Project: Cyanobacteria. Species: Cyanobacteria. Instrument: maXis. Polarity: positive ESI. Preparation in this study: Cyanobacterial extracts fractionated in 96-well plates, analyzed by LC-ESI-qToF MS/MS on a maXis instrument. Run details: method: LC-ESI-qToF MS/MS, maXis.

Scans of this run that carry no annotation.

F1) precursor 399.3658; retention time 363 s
picco 98.9808: 38
picco 101.0952: 78
picco 143.0083: 60
picco 199.0714: 936
picco 200.0756: 60
picco 225.0890: 46
picco 299.1600: 1000
picco 300.1613: 209
picco 301.1639: 61
picco 397.2901: 39

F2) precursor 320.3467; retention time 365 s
picco 95.0849: 200
picco 150.1004: 185
picco 206.9291: 189
picco 208.0874: 234
picco 220.1019: 185
picco 245.0831: 192
picco 263.1392: 204
picco 266.1535: 177
picco 270.1449: 328
picco 318.2383: 1000

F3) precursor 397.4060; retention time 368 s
picco 97.0239: 428
picco 105.0690: 364
picco 173.1231: 371
picco 199.0682: 650
picco 253.1756: 450
picco 254.1870: 443
picco 299.1629: 1000
picco 301.0349: 414
picco 379.2785: 900
picco 394.3354: 464

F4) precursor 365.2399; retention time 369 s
picco 95.0887: 325
picco 117.0881: 344
picco 203.0365: 357
picco 226.9544: 383
picco 255.1167: 331
picco 265.1379: 331
picco 313.6825: 448
picco 320.2891: 1000
picco 344.2645: 422
picco 346.9507: 344

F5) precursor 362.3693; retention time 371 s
picco 158.9639: 224
picco 222.1427: 303
picco 223.1489: 140
picco 234.1437: 1000
picco 235.1509: 180
picco 274.1763: 549
picco 320.2906: 158
picco 344.2518: 352
picco 345.2571: 147
picco 360.2343: 457

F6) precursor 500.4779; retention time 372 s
picco 107.0798: 461
picco 149.1282: 626
picco 175.1119: 417
picco 183.1175: 539
picco 226.9503: 870
picco 257.1459: 684
picco 353.1472: 417
picco 354.1713: 432
picco 387.2485: 1000
picco 498.3317: 511

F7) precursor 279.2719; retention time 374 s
picco 109.0980: 629
picco 119.0866: 491
picco 146.0246: 474
picco 166.1939: 526
picco 180.9479: 474
picco 213.9237: 620
picco 240.1540: 491
picco 245.2285: 526
picco 260.0618: 483
picco 277.1727: 1000

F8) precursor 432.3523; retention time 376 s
picco 85.0623: 587
picco 184.8941: 650
picco 268.7413: 662
picco 303.0099: 887
picco 315.1722: 637
picco 329.9051: 625
picco 331.0267: 1000
picco 365.0045: 600
picco 367.8925: 625
picco 373.9872: 687

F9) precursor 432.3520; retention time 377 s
picco 168.0749: 950
picco 179.0495: 783
picco 188.1178: 850
picco 226.9482: 833
picco 291.8617: 817
picco 320.2560: 800
picco 337.0359: 1000
picco 398.2395: 833
picco 424.0688: 950
picco 429.9458: 734

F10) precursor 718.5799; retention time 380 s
picco 150.0886: 1000
picco 151.0896: 320
picco 243.1185: 119
picco 388.3189: 153
picco 416.3145: 933
picco 417.3157: 432
picco 438.2996: 297
picco 480.1439: 270
picco 481.3427: 191
picco 639.4530: 122

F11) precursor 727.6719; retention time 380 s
picco 263.1263: 640
picco 309.1626: 627
picco 310.1503: 1000
picco 394.3410: 987
picco 420.1921: 640
picco 618.0837: 760
picco 636.9390: 640
picco 640.1880: 654
picco 656.7661: 693
picco 725.8087: 707

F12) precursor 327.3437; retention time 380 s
picco 100.0784: 826
picco 111.0791: 762
picco 137.8614: 667
picco 189.8551: 635
picco 211.8250: 1000
picco 227.8791: 603
picco 263.1231: 667
picco 285.0908: 746
picco 302.0614: 619
picco 303.1866: 651

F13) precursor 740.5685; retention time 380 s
picco 51.9704: 530
picco 206.0912: 402
picco 242.1445: 436
picco 341.2671: 478
picco 583.2751: 427
picco 584.2725: 1000
picco 592.7861: 402
picco 627.2766: 436
picco 639.7449: 436
picco 652.9005: 410

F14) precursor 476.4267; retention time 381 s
picco 133.1007: 559
picco 171.1097: 550
picco 189.1605: 541
picco 216.0983: 1000
picco 217.1553: 640
picco 326.1952: 649
picco 406.2580: 586
picco 416.2555: 757
picco 417.2534: 667
picco 474.2776: 811

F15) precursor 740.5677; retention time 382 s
picco 203.1326: 527
picco 206.0737: 780
picco 267.1640: 571
picco 296.1816: 615
picco 325.0315: 714
picco 438.2939: 1000
picco 541.5641: 604
picco 556.2475: 835
picco 559.2793: 594
picco 559.7219: 560

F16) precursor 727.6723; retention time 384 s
picco 199.0852: 607
picco 439.7932: 633
picco 479.3489: 633
picco 497.2259: 683
picco 503.2577: 620
picco 521.7529: 595
picco 571.5879: 1000
picco 633.0701: 658
picco 671.0872: 861
picco 685.3835: 645

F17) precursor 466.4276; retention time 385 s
picco 121.0644: 533
picco 135.1126: 533
picco 189.1531: 556
picco 211.1470: 567
picco 225.2331: 622
picco 253.1681: 567
picco 278.1794: 611
picco 389.2928: 611
picco 438.6586: 544
picco 463.2707: 1000

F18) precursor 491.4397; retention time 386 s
picco 186.0347: 228
picco 288.9239: 350
picco 351.1751: 1000
picco 354.1935: 241
picco 375.4038: 245
picco 383.1501: 422
picco 429.3709: 228
picco 451.1179: 245
picco 488.2905: 359
picco 489.2883: 367

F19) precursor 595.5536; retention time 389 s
picco 168.9966: 873
picco 241.1163: 857
picco 257.9020: 889
picco 287.1432: 952
picco 510.6242: 825
picco 516.2343: 1000
picco 530.3663: 825
picco 544.4707: 920
picco 562.5634: 1000
picco 578.1105: 936

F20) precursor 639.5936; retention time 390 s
picco 189.1315: 366
picco 226.9539: 1000
picco 231.1018: 372
picco 260.1288: 372
picco 313.3441: 352
picco 330.3601: 462
picco 375.2038: 421
picco 534.9748: 379
picco 588.2677: 386
picco 622.4942: 421

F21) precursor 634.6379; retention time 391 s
picco 171.0810: 1000
picco 209.1335: 793
picco 301.1483: 811
picco 312.1544: 828
picco 355.2407: 793
picco 415.3017: 811
picco 569.2832: 862
picco 615.6702: 845
picco 617.4307: 879
picco 627.8289: 965

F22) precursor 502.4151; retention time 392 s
picco 195.1398: 544
picco 294.8437: 567
picco 298.1107: 645
picco 310.2056: 611
picco 372.3024: 578
picco 374.9184: 622
picco 421.3791: 533
picco 460.6712: 600
picco 476.2696: 789
picco 500.3040: 1000

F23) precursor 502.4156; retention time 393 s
picco 146.0625: 301
picco 161.1315: 312
picco 323.1316: 312
picco 418.1405: 301
picco 422.1956: 307
picco 470.1454: 318
picco 471.1488: 375
picco 486.2644: 773
picco 500.2500: 375
picco 500.3391: 1000

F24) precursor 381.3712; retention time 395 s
picco 156.0786: 426
picco 189.1064: 387
picco 261.1467: 419
picco 262.1523: 434
picco 301.1376: 1000
picco 326.9028: 442
picco 343.6655: 434
picco 346.0273: 504
picco 379.2524: 403
picco 379.2770: 403

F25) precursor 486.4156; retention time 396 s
picco 245.1948: 281
picco 359.2065: 1000
picco 402.0525: 272
picco 436.5314: 263
picco 442.1871: 309
picco 443.1731: 263
picco 448.2947: 369
picco 451.7102: 309
picco 453.2525: 424
picco 466.2862: 327

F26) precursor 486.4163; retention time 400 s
picco 247.2023: 612
picco 359.2032: 1000

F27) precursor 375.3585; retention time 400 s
picco 147.0073: 907
picco 150.0880: 852
picco 167.1444: 907
picco 259.0705: 870
picco 277.8777: 907
picco 319.2232: 1000
picco 338.3116: 796
picco 339.6674: 796
picco 358.3158: 945
picco 365.6696: 1000

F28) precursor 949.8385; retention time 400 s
picco 296.1782: 45
picco 346.8208: 53
picco 416.3001: 47
picco 480.7581: 41
picco 486.2759: 1000
picco 487.2736: 401
picco 488.2702: 457
picco 489.2750: 108
picco 490.2946: 51
picco 632.8457: 40

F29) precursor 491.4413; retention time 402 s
picco 140.1040: 115
picco 155.0263: 127
picco 239.0965: 108
picco 313.2661: 143
picco 337.6707: 148
picco 353.1911: 110
picco 454.3303: 153
picco 488.2770: 1000
picco 489.2733: 667
picco 489.3361: 157

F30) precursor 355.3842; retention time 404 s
picco 133.0843: 276
picco 158.0967: 314
picco 177.0596: 257
picco 177.1311: 243
picco 192.1181: 252
picco 214.1770: 271
picco 227.1284: 476
picco 280.3144: 262
picco 314.3095: 248
picco 353.2615: 1000

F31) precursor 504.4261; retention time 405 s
picco 128.8299: 379
picco 153.9995: 331
picco 188.0652: 331
picco 228.1427: 331
picco 382.1823: 372
picco 409.9844: 352
picco 468.3186: 338
picco 486.2682: 476
picco 488.2764: 345
picco 502.2651: 1000

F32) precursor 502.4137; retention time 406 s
picco 225.1252: 201
picco 261.1658: 190
picco 296.0954: 232
picco 297.1030: 260
picco 298.1122: 1000
picco 300.1165: 395
picco 389.3942: 208
picco 459.1675: 201
picco 488.2878: 214
picco 500.2592: 266

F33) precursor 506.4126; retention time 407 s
picco 68.9945: 121
picco 171.0611: 110
picco 273.2192: 105
picco 295.0726: 124
picco 299.1092: 112
picco 300.1260: 199
picco 326.3027: 124
picco 460.2483: 107
picco 491.4382: 129
picco 504.2762: 1000

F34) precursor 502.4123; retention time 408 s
picco 123.0941: 183
picco 173.0939: 210
picco 204.1381: 183
picco 264.1563: 206
picco 296.0993: 1000
picco 298.1039: 562
picco 300.1159: 502
picco 456.2816: 195
picco 482.7454: 195
picco 500.2453: 794

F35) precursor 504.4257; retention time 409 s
picco 282.1037: 277
picco 298.1135: 451
picco 299.1050: 296
picco 300.1158: 357
picco 301.1186: 324
picco 302.1384: 300
picco 308.0780: 277
picco 330.2333: 258
picco 486.2619: 343
picco 502.2648: 1000

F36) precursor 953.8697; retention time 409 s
picco 324.1528: 38
picco 421.2770: 34
picco 486.2750: 159
picco 487.2753: 75
picco 487.5941: 34
picco 488.2880: 1000
picco 489.2946: 252
picco 490.2894: 378
picco 491.2885: 98
picco 735.2424: 40

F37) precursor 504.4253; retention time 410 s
picco 296.0964: 50
picco 298.1151: 180
picco 299.1180: 65
picco 300.1130: 72
picco 381.1798: 53
picco 474.2677: 54
picco 486.2683: 62
picco 488.2919: 53
picco 502.2659: 1000
picco 502.3661: 69

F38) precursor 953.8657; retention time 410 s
picco 398.0990: 38
picco 470.2776: 53
picco 486.2734: 135
picco 487.2793: 68
picco 488.2889: 1000
picco 489.2914: 288
picco 490.2878: 445
picco 491.2926: 96
picco 493.2793: 36
picco 917.0400: 40

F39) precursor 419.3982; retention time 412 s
picco 112.0477: 831
picco 173.8563: 813
picco 231.1284: 899
picco 267.0688: 932
picco 335.9098: 865
picco 340.9221: 1000
picco 346.0382: 847
picco 396.8526: 813
picco 404.7058: 915
picco 417.2433: 847

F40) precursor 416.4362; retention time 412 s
picco 201.0809: 825
picco 217.0760: 912
picco 283.2006: 807
picco 294.1292: 842
picco 305.1777: 1000
picco 363.1761: 842
picco 371.2424: 807
picco 379.9674: 859
picco 405.2586: 983
picco 409.7694: 859

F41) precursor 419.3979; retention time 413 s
picco 171.0596: 900
picco 283.1101: 510
picco 311.8230: 570
picco 354.2125: 480
picco 355.2782: 710
picco 356.9033: 540
picco 357.1666: 550
picco 364.2008: 540
picco 376.1439: 580
picco 417.2523: 1000

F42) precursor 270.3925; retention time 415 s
picco 105.0720: 745
picco 158.9613: 833
picco 185.9775: 578
picco 223.0608: 588
picco 226.1570: 588
picco 238.1249: 666
picco 239.1488: 578
picco 244.1248: 1000
picco 248.1484: 588
picco 250.9435: 568

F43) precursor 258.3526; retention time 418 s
picco 114.0601: 575
picco 145.0987: 586
picco 187.0564: 678
picco 195.9213: 621
picco 214.9141: 1000
picco 216.1063: 666
picco 229.2620: 666
picco 232.9248: 644
picco 242.1587: 609
picco 256.2607: 621

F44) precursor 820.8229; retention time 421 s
picco 335.2580: 25
picco 355.2803: 654
picco 356.2814: 122
picco 357.2863: 31
picco 486.2728: 92
picco 488.2895: 1000
picco 488.8770: 30
picco 489.2922: 241
picco 490.2871: 418
picco 491.2856: 114

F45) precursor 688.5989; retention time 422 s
picco 150.0900: 157
picco 243.0773: 149
picco 245.0795: 152
picco 355.2816: 1000
picco 356.2838: 273
picco 357.2906: 105
picco 430.9253: 95
picco 488.2868: 176
picco 489.2914: 112
picco 670.3903: 147

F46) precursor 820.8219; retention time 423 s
picco 341.2681: 46
picco 355.2805: 803
picco 356.1898: 41
picco 356.2835: 134
picco 486.2729: 262
picco 487.2765: 141
picco 488.2867: 1000
picco 489.2906: 226
picco 490.2826: 365
picco 491.2843: 50

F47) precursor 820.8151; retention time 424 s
picco 150.0930: 87
picco 355.2802: 1000
picco 356.2880: 132
picco 486.2743: 249
picco 487.2766: 191
picco 488.2870: 678
picco 489.2881: 152
picco 490.2948: 226
picco 491.2928: 136
picco 492.3149: 100

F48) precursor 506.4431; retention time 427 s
picco 251.0321: 401
picco 298.1097: 562
picco 301.1157: 365
picco 363.7044: 379
picco 447.3111: 409
picco 486.2726: 460
picco 488.2892: 504
picco 491.2916: 547
picco 504.2799: 1000
picco 504.3571: 409

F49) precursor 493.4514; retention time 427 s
picco 249.0997: 52
picco 256.1220: 49
picco 310.2723: 53
picco 356.9118: 47
picco 438.0923: 49
picco 472.2124: 57
picco 490.3023: 1000
picco 490.3755: 47
picco 490.9381: 48
picco 491.3042: 698

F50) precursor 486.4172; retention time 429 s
picco 164.1042: 679
picco 192.8007: 568
picco 255.1391: 605
picco 305.7493: 580
picco 313.1753: 728
picco 318.7010: 765
picco 322.1517: 1000
picco 400.7931: 592
picco 472.2888: 642
picco 484.2102: 728

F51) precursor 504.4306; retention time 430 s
picco 258.9004: 223
picco 298.1133: 1000
picco 299.1149: 489
picco 300.1080: 306
picco 301.1202: 259
picco 483.1430: 252
picco 484.2461: 263
picco 486.2792: 212
picco 488.2863: 291
picco 502.2596: 360

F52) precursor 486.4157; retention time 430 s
picco 183.0955: 637
picco 274.1640: 648
picco 315.1676: 614
picco 376.8937: 977
picco 407.1805: 602
picco 424.1860: 614
picco 439.9475: 670
picco 466.2930: 1000
picco 475.8388: 670
picco 478.4168: 659

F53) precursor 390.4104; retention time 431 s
picco 221.1732: 153
picco 250.1732: 106
picco 260.1934: 147
picco 261.2042: 500
picco 262.1758: 1000
picco 262.2061: 186
picco 263.1786: 142
picco 302.2070: 479
picco 372.2852: 309
picco 373.2898: 116

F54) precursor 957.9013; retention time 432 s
picco 416.3188: 56
picco 422.9206: 52
picco 486.2814: 56
picco 488.2899: 169
picco 489.2886: 117
picco 490.3044: 1000
picco 491.3077: 483
picco 492.3007: 228
picco 493.3031: 175
picco 797.2308: 41

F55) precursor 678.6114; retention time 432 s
picco 142.0828: 65
picco 150.0906: 510
picco 151.0953: 114
picco 269.2595: 69
picco 316.3596: 66
picco 390.2935: 86
picco 416.3129: 1000
picco 417.3172: 409
picco 418.3242: 169
picco 488.9572: 76

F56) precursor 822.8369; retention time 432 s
picco 341.7022: 48
picco 355.2794: 1000
picco 356.2845: 284
picco 486.2672: 58
picco 488.2846: 82
picco 490.3025: 373
picco 491.3031: 175
picco 492.2975: 127
picco 493.3058: 101
picco 535.8907: 54

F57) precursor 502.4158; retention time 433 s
picco 226.9582: 52
picco 296.1006: 1000
picco 297.1035: 241
picco 298.1040: 301
picco 299.1182: 104
picco 300.1221: 103
picco 484.2572: 53
picco 486.2708: 149
picco 487.2757: 59
picco 500.3720: 69

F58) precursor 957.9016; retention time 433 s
picco 150.0884: 65
picco 416.3194: 70
picco 488.2885: 257
picco 489.2977: 132
picco 489.3626: 74
picco 490.3034: 1000
picco 491.3071: 409
picco 492.3012: 557
picco 493.3070: 193
picco 494.3100: 73

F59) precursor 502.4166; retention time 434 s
picco 150.0865: 91
picco 296.0999: 1000
picco 297.1002: 191
picco 298.1018: 482
picco 299.0973: 108
picco 300.1162: 91
picco 416.3165: 122
picco 486.2668: 159
picco 488.2867: 141
picco 500.2545: 91

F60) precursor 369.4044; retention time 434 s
picco 111.0617: 321
picco 137.0649: 357
picco 168.0971: 491
picco 194.9030: 339
picco 260.0924: 357
picco 268.2473: 429
picco 349.2404: 446
picco 350.2565: 375
picco 363.2705: 384
picco 367.2814: 1000

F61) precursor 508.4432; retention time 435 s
picco 114.0898: 80
picco 159.0564: 88
picco 264.1538: 119
picco 300.1271: 122
picco 437.7159: 82
picco 487.2863: 112
picco 488.2836: 190
picco 491.3044: 112
picco 505.2737: 122
picco 506.2933: 1000

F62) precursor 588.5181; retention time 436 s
picco 107.0321: 182
picco 150.0887: 1000
picco 183.0576: 313
picco 257.0940: 540
picco 259.0925: 241
picco 332.2541: 182
picco 388.2780: 173
picco 389.3398: 199
picco 406.1772: 304
picco 504.1284: 202

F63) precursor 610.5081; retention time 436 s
picco 331.1196: 898
picco 339.2634: 847
picco 355.2773: 712
picco 362.1493: 831
picco 397.1821: 779
picco 485.2450: 1000
picco 513.8000: 983
picco 577.3501: 712
picco 589.4595: 746
picco 608.4555: 763

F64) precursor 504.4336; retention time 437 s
picco 296.1013: 48
picco 298.1169: 1000
picco 299.1209: 162
picco 300.1148: 279
picco 301.1186: 23
picco 486.2691: 76
picco 487.2730: 31
picco 488.2758: 74
picco 502.2689: 75

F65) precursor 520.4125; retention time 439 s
picco 141.0737: 806
picco 176.2235: 702
picco 244.1357: 911
picco 254.1313: 717
picco 314.0946: 1000
picco 364.1667: 806
picco 367.1466: 717
picco 417.3431: 925
picco 491.6666: 896
picco 492.8235: 761

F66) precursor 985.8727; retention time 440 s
picco 298.1172: 760
picco 299.1230: 131
picco 300.1135: 302
picco 486.2697: 63
picco 487.2787: 62
picco 490.3083: 60
picco 504.2842: 1000
picco 505.2840: 275
picco 506.2840: 571
picco 507.2847: 110

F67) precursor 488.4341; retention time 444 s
picco 150.0873: 693
picco 203.1247: 533
picco 204.1299: 423
picco 208.0922: 286
picco 286.7115: 308
picco 353.0186: 264
picco 439.4544: 286
picco 479.7579: 297
picco 480.2375: 297
picco 486.2741: 1000

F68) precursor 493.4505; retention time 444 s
picco 155.0830: 52
picco 217.1962: 55
picco 261.0372: 48
picco 286.8969: 48
picco 288.9179: 50
picco 380.3243: 50
picco 385.2307: 49
picco 468.2751: 60
picco 490.3014: 1000
picco 491.3035: 800

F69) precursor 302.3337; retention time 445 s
picco 106.0641: 763
picco 134.0500: 800
picco 139.1158: 836
picco 143.0018: 891
picco 172.9413: 982
picco 175.1416: 836
picco 218.9003: 1000
picco 267.9048: 782
picco 298.0807: 963
picco 300.3198: 872

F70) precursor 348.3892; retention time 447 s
picco 49.0034: 475
picco 119.0835: 475
picco 128.1525: 390
picco 137.0948: 415
picco 151.0940: 1000
picco 235.1295: 390
picco 273.7672: 407
picco 302.2387: 949
picco 333.3001: 653
picco 346.2670: 805

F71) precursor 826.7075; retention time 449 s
picco 151.0906: 106
picco 198.8116: 104
picco 214.0855: 203
picco 273.1614: 110
picco 356.2740: 112
picco 438.2915: 229
picco 636.3919: 1000
picco 637.3898: 381
picco 638.4037: 121
picco 701.8788: 108

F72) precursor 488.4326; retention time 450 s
picco 176.0989: 589
picco 252.2842: 558
picco 312.2862: 568
picco 353.1597: 505
picco 420.9684: 579
picco 424.1661: 568
picco 439.6660: 547
picco 471.9460: 526
picco 486.2792: 1000
picco 486.3266: 495

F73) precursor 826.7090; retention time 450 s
picco 150.0894: 94
picco 214.0809: 190
picco 376.3073: 88
picco 411.1927: 89
picco 438.2947: 106
picco 453.7914: 93
picco 619.3760: 104
picco 636.3899: 1000
picco 637.4012: 187
picco 638.4083: 120

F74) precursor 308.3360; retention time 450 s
picco 166.1029: 377
picco 190.0512: 346
picco 199.1096: 323
picco 228.1568: 454
picco 243.1875: 362
picco 267.9339: 362
picco 272.8758: 600
picco 288.2663: 485
picco 301.1431: 338
picco 306.2710: 1000

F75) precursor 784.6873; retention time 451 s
picco 150.0886: 156
picco 221.0844: 235
picco 417.3260: 176
picco 438.2986: 349
picco 506.2930: 149
picco 636.3995: 1000
picco 637.4058: 534
picco 638.4086: 342
picco 686.3846: 421
picco 687.3755: 245

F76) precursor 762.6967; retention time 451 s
picco 150.0886: 1000
picco 347.1690: 68
picco 388.3204: 71
picco 389.3202: 65
picco 406.7094: 59
picco 416.3144: 615
picco 417.3117: 131
picco 418.3197: 57
picco 485.3388: 69
picco 488.2900: 64

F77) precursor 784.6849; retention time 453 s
picco 150.0881: 181
picco 430.9087: 166
picco 438.2969: 185
picco 506.2912: 290
picco 636.3939: 1000
picco 637.3986: 279
picco 638.3959: 172
picco 686.3696: 224
picco 686.4084: 170
picco 687.3712: 179

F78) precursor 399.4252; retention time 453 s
picco 162.0773: 546
picco 187.1485: 474
picco 289.0813: 526
picco 302.2419: 1000
picco 302.8795: 505
picco 313.0887: 515
picco 318.6740: 526
picco 327.7047: 577
picco 332.9320: 495
picco 343.6718: 515

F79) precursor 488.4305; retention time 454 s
picco 111.8559: 79
picco 137.0555: 72
picco 177.0857: 72
picco 258.1733: 87
picco 302.2360: 70
picco 342.4190: 70
picco 382.1543: 88
picco 400.4883: 76
picco 472.3106: 79
picco 486.2734: 1000

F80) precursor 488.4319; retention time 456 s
picco 150.0873: 46
picco 335.0745: 35
picco 385.8593: 38
picco 428.3310: 46
picco 465.7239: 36
picco 470.2798: 47
picco 484.9282: 42
picco 485.3342: 64
picco 486.1035: 38
picco 486.2718: 1000

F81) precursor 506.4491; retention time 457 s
picco 298.1166: 626
picco 299.1196: 102
picco 300.1147: 470
picco 392.3136: 114
picco 393.3168: 108
picco 488.2888: 779
picco 489.2943: 349
picco 490.2885: 269
picco 491.2847: 110
picco 504.2850: 1000

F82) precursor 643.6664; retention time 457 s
picco 130.0890: 800
picco 189.1335: 867
picco 201.1541: 816
picco 220.9341: 883
picco 274.2161: 816
picco 301.1748: 800
picco 361.2373: 967
picco 429.2131: 1000
picco 461.7382: 933
picco 483.3563: 850

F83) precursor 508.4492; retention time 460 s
picco 85.9598: 113
picco 138.0636: 107
picco 177.9205: 122
picco 200.0232: 100
picco 262.1826: 140
picco 400.7142: 96
picco 488.2877: 492
picco 490.2923: 105
picco 506.1409: 103
picco 506.2972: 1000

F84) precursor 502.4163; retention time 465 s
picco 262.1760: 319
picco 298.1128: 384
picco 302.1692: 251
picco 349.1711: 243
picco 392.7119: 217
picco 423.0668: 236
picco 484.2646: 456
picco 485.2621: 426
picco 486.2572: 688
picco 488.2918: 1000

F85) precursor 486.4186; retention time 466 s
picco 276.1569: 233
picco 288.9212: 306
picco 310.1512: 267
picco 392.1315: 259
picco 448.5368: 246
picco 458.7315: 263
picco 467.7485: 241
picco 471.2805: 250
picco 477.7447: 259
picco 484.3287: 1000

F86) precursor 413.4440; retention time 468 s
picco 150.0889: 1000
picco 172.0863: 891
picco 230.9309: 764
picco 274.8948: 818
picco 276.8551: 854
picco 298.0563: 891
picco 353.0436: 891
picco 354.1814: 873
picco 389.8567: 782
picco 399.1701: 745

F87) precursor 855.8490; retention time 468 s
picco 351.6501: 20
picco 374.2986: 25
picco 485.5006: 20
picco 486.2729: 1000
picco 487.2751: 297
picco 488.0089: 21
picco 488.2733: 224
picco 489.2715: 57
picco 490.2690: 24
picco 726.7576: 18

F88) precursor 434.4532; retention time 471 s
picco 136.0699: 89
picco 137.0600: 105
picco 150.0890: 421
picco 154.1003: 89
picco 165.0504: 141
picco 166.1082: 103
picco 196.0932: 1000
picco 197.1015: 87
picco 388.3416: 110
picco 416.3175: 90

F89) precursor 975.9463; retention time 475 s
picco 179.0507: 31
picco 470.8700: 28
picco 606.2997: 28
picco 622.2422: 28
picco 624.3422: 1000
picco 625.3445: 339
picco 625.4684: 27
picco 626.3421: 193
picco 628.3651: 38
picco 770.8513: 42

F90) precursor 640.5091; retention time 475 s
picco 123.0780: 946
picco 291.1457: 929
picco 319.2071: 839
picco 437.1572: 821
picco 449.7346: 786
picco 470.1404: 1000
picco 529.2374: 821
picco 589.2300: 786
picco 624.3291: 911
picco 638.5676: 821

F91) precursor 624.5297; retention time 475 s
picco 206.0790: 380
picco 306.0839: 841
picco 361.2243: 1000
picco 362.1105: 597
picco 578.3479: 571

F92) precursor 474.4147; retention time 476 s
picco 159.1283: 857
picco 311.6700: 810
picco 320.6515: 905
picco 324.2612: 762
picco 349.8824: 825
picco 388.3951: 810
picco 403.1314: 683
picco 409.1506: 1000
picco 456.3672: 777
picco 471.3307: 730

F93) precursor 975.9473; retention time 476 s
picco 359.9156: 38
picco 478.2697: 35
picco 624.3394: 1000
picco 625.3416: 427
picco 626.3439: 143
picco 626.4532: 50
picco 627.3511: 53
picco 793.3518: 42
picco 801.9070: 43
picco 964.9747: 37

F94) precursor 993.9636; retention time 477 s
picco 150.0913: 79
picco 193.0667: 30
picco 296.0793: 31
picco 507.5352: 35
picco 593.3896: 31
picco 624.3414: 1000
picco 625.3428: 317
picco 626.3425: 135
picco 627.3417: 82
picco 775.4634: 31

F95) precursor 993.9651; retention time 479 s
picco 395.2820: 69
picco 481.1819: 65
picco 614.9000: 63
picco 624.3407: 1000
picco 625.3465: 360
picco 626.3434: 327
picco 627.3486: 77
picco 629.0211: 73
picco 686.4202: 72
picco 717.8181: 70

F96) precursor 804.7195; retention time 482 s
picco 150.0892: 652
picco 225.0797: 105
picco 247.1058: 125
picco 341.1047: 117
picco 388.3203: 132
picco 416.3109: 1000
picco 417.3158: 346
picco 482.3414: 113
picco 638.3862: 111
picco 802.5854: 128

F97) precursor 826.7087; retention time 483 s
picco 150.0895: 147
picco 438.2994: 230
picco 439.2991: 125
picco 482.3355: 140
picco 482.3931: 121
picco 624.3381: 158
picco 625.3521: 158
picco 636.3998: 1000
picco 637.3959: 364
picco 686.8286: 125

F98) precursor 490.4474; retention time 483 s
picco 163.9425: 270
picco 220.9337: 240
picco 254.1052: 230
picco 376.9539: 321
picco 381.0805: 316
picco 399.7152: 291
picco 417.8991: 224
picco 469.1527: 235
picco 488.2842: 1000
picco 488.3571: 240

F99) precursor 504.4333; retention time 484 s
picco 238.0990: 246
picco 252.0726: 241
picco 268.1037: 360
picco 280.1051: 476
picco 298.1162: 742
picco 337.1368: 451
picco 486.2741: 1000
picco 487.2772: 669
picco 488.2721: 486
picco 489.2630: 273

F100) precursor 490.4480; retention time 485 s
picco 160.9241: 129
picco 197.0426: 131
picco 219.2155: 129
picco 235.1265: 131
picco 247.9784: 131
picco 313.2016: 139
picco 327.9176: 124
picco 454.3251: 214
picco 487.2729: 175
picco 488.2862: 1000

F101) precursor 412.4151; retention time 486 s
picco 119.0838: 75
picco 209.1384: 85
picco 220.9311: 78
picco 254.8740: 83
picco 259.7779: 100
picco 304.1490: 75
picco 360.6728: 87
picco 371.1767: 80
picco 376.3160: 1000
picco 377.3198: 306

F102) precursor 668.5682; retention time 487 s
picco 270.0149: 876
picco 388.2819: 1000
picco 389.2829: 426
picco 412.2788: 257
picco 539.2863: 559
picco 606.3837: 574
picco 618.3246: 257
picco 650.3582: 518
picco 651.3628: 420
picco 665.8572: 290

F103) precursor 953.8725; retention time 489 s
picco 427.0289: 11
picco 485.9177: 10
picco 486.2704: 11
picco 488.2869: 1000
picco 489.2912: 292
picco 490.1321: 11
picco 490.2238: 11
picco 490.2844: 249
picco 491.2928: 93
picco 492.2992: 15

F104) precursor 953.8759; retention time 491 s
picco 143.0063: 36
picco 200.9784: 37
picco 486.2721: 51
picco 488.2875: 1000
picco 489.2876: 421
picco 490.2856: 354
picco 491.2896: 176
picco 624.3980: 36
picco 625.3505: 36
picco 820.4897: 36

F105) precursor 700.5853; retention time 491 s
picco 191.1115: 628
picco 231.1364: 820
picco 312.1486: 603
picco 353.2565: 1000
picco 353.2901: 615
picco 488.2807: 603
picco 498.8842: 756
picco 583.8404: 628
picco 683.2646: 731
picco 695.8758: 590

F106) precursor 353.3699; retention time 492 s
picco 137.1315: 434
picco 210.1824: 635
picco 311.2216: 402
picco 313.2896: 478
picco 315.1736: 402
picco 331.3005: 528
picco 335.2903: 723
picco 338.1839: 1000
picco 338.3477: 434
picco 349.7943: 421

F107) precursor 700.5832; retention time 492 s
picco 158.9624: 560
picco 226.9453: 627
picco 283.1564: 418
picco 306.0868: 418
picco 362.9164: 395
picco 430.8511: 403
picco 430.9103: 1000
picco 437.2590: 776
picco 488.2888: 530
picco 537.3685: 403

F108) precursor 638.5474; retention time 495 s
picco 131.8700: 649
picco 138.9705: 883
picco 151.0961: 636
picco 319.1722: 636
picco 354.2684: 610
picco 355.2731: 662
picco 361.2223: 1000
picco 430.9054: 727
picco 510.8033: 701
picco 610.3429: 805

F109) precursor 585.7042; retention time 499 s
picco 261.1854: 58
picco 290.2137: 60
picco 296.2529: 79
picco 303.1390: 60
picco 304.2569: 1000
picco 304.9832: 59
picco 305.2634: 330
picco 306.2637: 68
picco 409.7184: 64
picco 582.3727: 60

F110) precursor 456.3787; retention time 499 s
picco 135.0801: 19
picco 174.0402: 17
picco 343.6988: 14
picco 351.1901: 13
picco 362.2893: 13
picco 376.3178: 1000
picco 376.6501: 14
picco 377.3206: 307
picco 378.3218: 14
picco 454.3486: 14

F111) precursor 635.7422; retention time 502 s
picco 138.1251: 722
picco 140.0687: 369
picco 233.0848: 1000
picco 257.1964: 406
picco 328.8890: 383
picco 362.9264: 556
picco 438.2980: 406
picco 491.3185: 383
picco 600.7238: 369
picco 633.4381: 489

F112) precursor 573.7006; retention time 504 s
picco 147.0194: 97
picco 292.2586: 767
picco 292.7527: 52
picco 293.2646: 180
picco 304.2592: 1000
picco 305.1682: 70
picco 305.2604: 233
picco 313.6790: 63
picco 447.2085: 53
picco 571.3463: 71

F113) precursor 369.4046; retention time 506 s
picco 100.0785: 223
picco 214.9161: 209
picco 221.1478: 293
picco 227.9745: 205
picco 270.2833: 417
picco 292.2585: 1000
picco 293.1808: 212
picco 293.2622: 414
picco 337.6766: 269
picco 367.2279: 226

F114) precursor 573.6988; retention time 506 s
picco 222.9509: 89
picco 292.2578: 597
picco 293.2625: 148
picco 304.2589: 1000
picco 305.1329: 77
picco 305.1573: 70
picco 305.2601: 308
picco 307.2713: 80
picco 324.8622: 115
picco 455.3508: 85

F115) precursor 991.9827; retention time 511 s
picco 221.0907: 30
picco 376.3165: 40
picco 636.3300: 34
picco 636.3895: 224
picco 637.3885: 46
picco 638.3555: 1000
picco 639.3611: 441
picco 640.3632: 133
picco 641.3582: 39
picco 642.5679: 38

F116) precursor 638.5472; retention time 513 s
picco 226.9539: 184
picco 291.0558: 88
picco 330.2738: 139
picco 376.3174: 92
picco 438.3003: 101
picco 606.8867: 122
picco 635.5521: 473
picco 636.3441: 594
picco 636.3966: 1000
picco 636.5528: 286

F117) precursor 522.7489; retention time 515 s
picco 158.9641: 979
picco 270.3139: 979
picco 281.1219: 917
picco 282.9101: 1000
picco 288.9341: 875
picco 299.1243: 1000
picco 305.1925: 854
picco 367.2393: 896
picco 376.3188: 896
picco 378.2595: 896

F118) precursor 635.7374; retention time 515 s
picco 158.9631: 694
picco 226.9465: 1000
picco 263.1356: 508
picco 281.1320: 443
picco 351.2867: 548
picco 362.9221: 709
picco 369.8757: 427
picco 410.2916: 435
picco 438.2967: 524
picco 455.3557: 460
